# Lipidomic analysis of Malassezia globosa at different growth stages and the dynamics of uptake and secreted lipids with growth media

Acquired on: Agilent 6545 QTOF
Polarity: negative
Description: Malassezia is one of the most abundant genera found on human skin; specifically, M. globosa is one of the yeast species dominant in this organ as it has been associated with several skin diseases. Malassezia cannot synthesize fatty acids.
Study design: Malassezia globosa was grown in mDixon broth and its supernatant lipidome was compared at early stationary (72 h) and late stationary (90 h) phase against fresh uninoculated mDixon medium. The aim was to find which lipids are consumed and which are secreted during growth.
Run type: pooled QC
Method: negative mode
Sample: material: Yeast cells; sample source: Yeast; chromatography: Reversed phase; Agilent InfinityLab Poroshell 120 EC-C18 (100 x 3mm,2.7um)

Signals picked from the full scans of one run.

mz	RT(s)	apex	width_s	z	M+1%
223.029	1407	5.3e3	4	1	19
239.060	1407	6.9e3	4	-	-
165.041	1407	5.0e3	5	1	16
313.079	1407	3.6e3	5	1	34
460.316	1426	3.5e3	25	-	-
762.603	1428	6.9e3	9	-	-
457.300	1428	1.3e4	8	-	-
223.029	1428	9.5e3	7	1	25
429.268	1428	7.2e3	8	-	-
218.053	1428	5.7e3	7	-	-
145.049	1428	3.7e3	6	-	-
239.060	1429	2.0e4	4	1	21
313.079	1429	1.1e4	4	1	29
291.051	1429	8.3e3	5	1	10
290.055	1429	5.9e3	6	-	-
565.380	1429	5.4e3	9	-	-
165.041	1429	1.5e4	4	1	14
761.600	1429	1.3e4	8	-	-
204.000	1429	4.0e3	10	-	-
763.602	1429	3.7e3	8	1	43
456.303	1429	3.6e3	6	-	-
219.049	1430	9.6e3	7	1	10
204.997	1430	7.2e3	10	1	15
458.304	1430	3.6e3	4	-	-
657.395	1432	1.6e4	10	1	52
297.048	1432	4.5e3	9	-	-
1823.431	1432	8.5e3	4	1	161
371.067	1433	3.7e3	5	-	-
313.079	1444	4.6e3	4	-	-
165.041	1445	6.4e3	4	-	-
115.921	1447	3.8e3	11	-	-
458.316	1449	3.5e3	6	-	-
1897.450	1451	1.4e4	3	1	181
297.048	1451	8.8e3	6	-	-
218.053	1451	7.0e3	7	-	-
290.055	1451	7.4e3	5	-	-
159.008	1451	5.3e3	7	-	-
371.067	1451	4.8e3	4	1	36
529.464	1451	3.4e3	5	-	-
219.049	1451	1.3e4	6	1	8
429.268	1451	5.8e3	26	-	-
191.000	1451	5.3e3	5	-	-
291.051	1452	1.1e4	5	1	8
145.049	1452	5.3e3	6	-	-
304.051	1452	3.8e3	4	-	-
305.048	1452	3.7e3	5	-	-
457.300	1453	9.0e3	25	-	-
239.060	1455	1.5e4	4	1	22
165.041	1455	1.3e4	4	-	-
313.079	1455	1.0e4	4	1	26
657.395	1457	1.9e4	25	-	-
417.323	1458	5.4e3	27	-	-
459.315	1458	8.3e3	12	1	44
658.398	1459	9.0e3	26	-	-
458.315	1459	3.9e3	12	-	-
501.362	1460	3.4e3	11	-	-
461.312	1462	3.5e3	11	-	-
1971.468	1463	8.4e3	4	-	-
1972.470	1463	1.7e4	4	1	152
1978.465	1463	6.7e3	3	1	56
144.052	1465	3.9e3	4	-	-
291.052	1465	1.4e4	5	-	-
290.055	1465	9.9e3	5	-	-
218.053	1465	8.6e3	5	-	-
204.997	1466	1.0e4	51	-	-
204.000	1466	4.4e3	9	-	-
762.603	1467	6.8e3	25	-	-
165.041	1468	1.4e4	4	-	-
239.060	1468	1.6e4	20	-	-
313.079	1468	1.0e4	4	-	-
293.179	1468	4.2e3	66	1	28
473.313	1470	7.1e3	60	-	-
488.314	1471	7.1e3	6	1	35
458.314	1471	3.6e3	8	-	-
763.601	1471	3.6e3	19	-	-
486.314	1472	1.1e4	7	-	-
445.318	1472	3.8e3	49	-	-
487.311	1472	2.3e4	7	-	-
565.380	1473	7.7e3	30	1	46
761.600	1473	1.0e4	26	-	-
729.618	1473	4.3e3	60	-	-
289.059	1474	3.4e3	4	-	-
219.049	1474	1.8e4	7	1	7
218.053	1474	1.0e4	4	-	-
191.000	1474	6.1e3	5	-	-
131.014	1474	5.7e3	41	-	-
130.017	1474	4.3e3	38	-	-
115.002	1474	3.9e3	6	1	12
277.054	1474	3.5e3	3	-	-
145.049	1475	5.6e3	12	-	-
304.051	1475	4.4e3	12	-	-
371.067	1476	5.3e3	19	-	-
223.029	1476	1.6e4	20	-	-
240.061	1476	3.5e3	7	-	-
298.048	1477	3.4e3	4	-	-
487.310	1479	1.5e4	5	-	-
486.313	1479	6.6e3	5	-	-
453.290	1479	4.3e3	39	-	-
290.055	1481	1.2e4	4	-	-
305.048	1482	4.1e3	13	1	16
